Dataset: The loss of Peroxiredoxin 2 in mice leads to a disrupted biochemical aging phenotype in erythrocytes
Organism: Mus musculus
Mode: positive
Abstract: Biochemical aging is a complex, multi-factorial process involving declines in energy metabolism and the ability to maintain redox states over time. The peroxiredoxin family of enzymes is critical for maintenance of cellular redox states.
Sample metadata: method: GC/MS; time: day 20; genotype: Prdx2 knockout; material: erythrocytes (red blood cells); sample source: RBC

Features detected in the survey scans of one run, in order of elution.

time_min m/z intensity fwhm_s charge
16.52 132.2 8.6e4 1 -
16.52 80.9 6.5e4 1 -
16.52 339.4 6.4e4 2 -
16.52 221.2 1.8e5 10 -
16.53 204.3 7.1e4 6 -
16.54 401.1 7.2e4 2 -
16.54 354.3 7.2e4 2 -
16.54 95.1 8.6e4 1 -
16.54 280.1 8.4e4 5 -
16.54 251.0 6.9e4 3 -
16.54 102.9 6.1e4 2 -
16.55 119.0 1.0e5 3 -
16.55 134.1 9.2e4 2 -
16.55 190.1 8.8e4 1 -
16.55 219.2 6.4e4 1 -
16.56 355.9 6.1e4 2 -
16.56 249.0 1.0e5 5 -
16.56 279.2 7.8e4 4 -
16.56 327.9 7.4e4 2 -
16.56 342.8 6.9e4 1 -
16.56 95.1 7.1e4 2 -
16.56 165.1 7.0e4 1 -
16.57 340.1 9.5e4 1 -
16.57 356.2 8.9e4 4 -
16.57 203.3 5.8e4 3 -
16.57 385.1 5.8e4 2 -
16.58 431.2 8.0e4 1 -
16.58 342.0 1.5e5 3 -
16.58 415.1 8.5e4 9 -
16.59 249.3 6.4e4 2 -
16.59 103.2 6.1e4 1 -
16.59 165.1 6.0e4 3 -
16.60 149.1 1.4e5 3 -
16.60 190.5 1.1e5 1 -
16.60 357.1 5.8e4 5 -
16.61 176.6 7.4e4 5 -
16.61 131.1 7.4e4 3 -
16.61 121.1 6.3e4 2 -
16.61 97.3 6.1e4 1 -
16.61 339.6 5.9e4 2 -
16.61 205.2 1.5e5 8 -
16.61 135.1 1.0e5 4 -
16.61 161.1 6.6e4 1 -
16.62 59.1 8.6e4 2 -
16.62 344.1 6.4e4 4 -
16.62 203.9 6.1e4 2 -
16.62 248.7 6.0e4 2 -
16.62 146.4 1.8e5 6 -
16.63 96.1 2.0e5 4 -
16.63 280.4 9.5e4 2 -
16.63 195.2 6.7e4 1 -
16.64 266.2 7.3e4 3 -
16.64 401.0 6.4e4 3 -
16.64 431.0 6.3e4 3 1
16.64 220.3 5.9e4 3 -
16.64 326.1 1.0e5 4 -
16.64 489.3 7.5e4 2 1
16.64 71.0 7.4e4 1 -
16.64 428.7 6.9e4 2 -
16.64 295.1 6.0e4 2 -
16.65 205.6 1.9e5 8 -
16.65 77.1 8.7e4 2 -
16.65 326.6 8.5e4 3 -
16.66 72.3 1.8e5 2 -
16.66 132.8 1.5e5 1 -
16.66 103.2 8.4e4 1 -
16.66 163.0 8.3e4 3 -
16.66 269.3 7.5e4 1 -
16.66 115.1 6.9e4 2 -
16.66 339.0 6.9e4 3 -
16.66 268.1 6.7e4 2 -
16.67 97.1 8.4e4 3 -
16.67 192.1 1.3e5 5 -
16.68 285.1 6.2e4 1 -
16.68 265.9 6.0e4 1 -
16.68 179.1 7.7e4 1 -
16.68 401.0 6.0e4 3 -
16.69 197.1 6.6e4 1 -
16.69 340.7 2.2e5 3 -
16.69 176.8 1.1e5 2 -
16.69 189.0 6.8e4 1 -
16.69 279.1 6.5e4 1 -
16.70 430.5 6.4e4 2 -
16.70 145.7 7.1e4 3 -
16.70 295.2 6.1e4 4 -
16.71 220.7 7.9e4 2 -
16.71 417.2 7.4e4 1 -
16.71 253.1 5.8e4 2 -
16.71 339.3 7.3e4 2 -
16.71 190.2 6.6e4 3 -
16.71 203.1 6.0e4 4 -
16.72 415.2 1.1e5 2 -
16.72 352.9 6.8e4 1 -
16.72 266.6 1.6e5 2 -
16.72 269.0 6.2e4 2 1
16.73 430.2 7.9e4 2 -
16.73 219.2 7.5e4 1 -
16.73 134.4 8.1e4 1 -
16.74 354.9 1.1e5 3 -
16.74 339.9 9.0e4 3 -
